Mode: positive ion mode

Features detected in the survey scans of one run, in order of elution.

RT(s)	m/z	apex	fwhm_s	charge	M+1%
6	158.003	7.2e1	21	-	-
38	158.003	7.0e1	15	-	-
41	112.111	7.3e1	3	-	-
42	129.138	6.3e1	5	-	-
43	414.890	9.9e1	3	-	-
43	105.004	5.5e1	4	-	-
43	129.023	5.4e1	4	-	-
43	133.001	5.0e1	4	-	-
43	255.939	4.3e1	4	-	-
43	398.904	1.6e2	2	-	-
43	151.035	1.6e2	4	-	-
43	540.880	1.6e2	3	-	-
43	202.973	1.5e2	3	-	-
43	655.860	1.4e2	4	-	-
43	183.966	1.4e2	4	-	-
43	428.902	1.4e2	3	-	-
43	184.963	1.4e2	4	1	18
43	410.922	1.4e2	3	-	-
43	201.975	1.4e2	4	-	-
43	383.929	1.4e2	4	-	-
43	265.932	1.3e2	3	-	-
43	442.875	1.3e2	4	-	-
43	526.899	1.2e2	3	1	55
43	412.922	1.2e2	3	-	-
43	542.877	1.1e2	3	-	-
43	556.865	1.1e2	4	-	-
43	149.955	1.1e2	4	-	-
43	110.265	1.0e2	3	-	-
43	224.908	1.0e2	3	-	-
43	680.830	9.5e1	3	-	-
43	672.835	9.3e1	3	-	-
43	525.905	9.2e1	3	-	-
43	682.825	8.7e1	3	-	-
43	269.950	8.6e1	3	-	-
43	100.025	8.4e1	4	-	-
43	123.042	8.0e1	4	-	-
43	466.866	8.0e1	2	-	-
43	110.313	7.1e1	3	-	-
43	557.861	6.8e1	2	-	-
43	151.954	6.7e1	3	-	-
